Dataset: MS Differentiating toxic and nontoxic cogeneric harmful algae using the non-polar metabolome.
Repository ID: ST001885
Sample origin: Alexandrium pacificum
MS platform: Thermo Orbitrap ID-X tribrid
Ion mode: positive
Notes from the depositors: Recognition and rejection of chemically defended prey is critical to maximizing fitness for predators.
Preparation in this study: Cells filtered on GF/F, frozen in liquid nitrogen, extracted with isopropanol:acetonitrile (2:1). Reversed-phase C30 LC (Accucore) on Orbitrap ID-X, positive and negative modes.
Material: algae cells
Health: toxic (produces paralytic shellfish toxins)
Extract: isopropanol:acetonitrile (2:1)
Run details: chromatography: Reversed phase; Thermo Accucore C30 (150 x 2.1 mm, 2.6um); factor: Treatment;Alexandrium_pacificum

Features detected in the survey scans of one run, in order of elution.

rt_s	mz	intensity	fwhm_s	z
554	761.621	8.3e5	4	1
555	1222.995	2.0e6	15	1
555	954.849	1.4e6	4	1
555	906.839	8.5e5	4	-
556	1617.450	1.3e6	3	1
557	906.846	8.4e5	3	-
557	1405.251	6.3e5	4	1
557	928.833	3.6e6	4	1
558	808.776	1.7e6	4	1
558	1739.601	1.6e6	3	1
558	907.852	1.0e6	3	1
558	934.880	8.0e5	4	1
558	910.822	7.7e5	4	1
558	1080.896	2.4e6	4	1
558	1032.911	2.2e6	4	1
558	857.757	1.8e6	4	1
558	1713.585	7.9e5	3	1
558	862.823	6.7e5	3	1
559	922.880	2.7e6	4	1
559	936.896	1.7e6	4	1
559	1159.000	6.6e5	5	1
559	1150.986	6.6e5	4	-
560	806.796	1.5e6	5	1
560	1076.973	1.5e6	4	1
560	876.875	9.3e5	4	1
560	938.854	7.3e5	4	1
560	890.890	6.6e5	4	1
560	794.681	4.5e6	4	1
560	1048.948	2.5e6	4	1
560	1090.989	9.0e5	4	1
560	1053.903	7.8e5	4	1
560	1125.982	6.9e5	6	-
561	1395.266	1.9e6	3	1
561	962.854	1.4e6	4	1
561	706.650	1.4e6	4	1
561	974.911	1.3e6	3	1
561	1127.919	1.1e6	14	1
561	909.788	9.7e5	4	1
561	1175.998	9.5e5	12	-
561	988.927	9.3e5	4	1
562	1148.979	2.3e6	11	1
562	458.420	8.0e5	168	-
562	1251.026	5.8e5	6	1
562	1184.958	1.7e6	4	1
562	1193.042	6.7e5	14	1
563	822.755	7.7e5	2	1
563	922.786	6.1e5	2	1
563	850.786	6.1e5	2	1
564	1100.979	2.2e6	6	1
564	1174.995	1.1e6	13	-
564	1185.016	7.6e5	6	1
564	764.575	5.5e5	18	-
565	940.869	3.4e6	3	1
565	1006.880	2.7e6	4	1
565	1072.948	2.3e6	4	1
565	1129.934	1.4e6	4	1
565	1195.057	1.0e6	6	1
565	1209.073	8.2e5	5	1
565	1098.964	2.0e6	7	1
565	1000.927	1.3e6	4	1
565	1050.943	1.0e6	4	1
565	1014.943	1.0e6	4	1
565	935.804	1.0e6	4	1
565	841.762	7.6e5	4	1
566	1177.010	4.2e6	9	1
566	954.849	4.0e6	4	1
566	906.885	1.3e6	4	1
566	985.820	1.1e6	4	1
566	920.901	1.1e6	4	1
566	960.932	8.5e5	4	1
566	1064.958	8.3e5	4	1
566	1203.025	6.8e5	4	1
566	1181.966	5.9e5	8	1
566	974.948	5.8e5	4	1
567	880.870	2.0e6	3	1
567	894.885	1.6e6	3	1
567	934.916	1.3e6	3	1
567	948.932	9.0e5	3	1
567	537.524	7.2e5	4	1
567	869.793	5.7e5	3	1
567	815.747	1.3e6	3	1
568	1155.950	1.2e6	4	1
568	1235.089	6.0e5	4	1
568	1303.058	6.0e5	6	1
568	1221.073	8.9e5	4	1
568	1201.010	5.9e5	6	1
569	1126.994	1.5e6	5	-
569	1050.963	7.5e5	2	1
570	990.943	4.4e6	3	1
570	911.804	3.3e6	4	1
570	1026.943	7.2e5	4	1
570	1081.935	6.7e5	3	1
570	1107.950	5.6e5	3	1
570	1795.663	5.5e5	2	1
570	1076.979	3.6e6	4	1
570	806.796	3.6e6	3	1
570	1102.995	3.0e6	4	1
570	1048.948	1.3e6	3	1
570	1022.932	1.1e6	3	1
570	1035.930	9.6e5	3	1
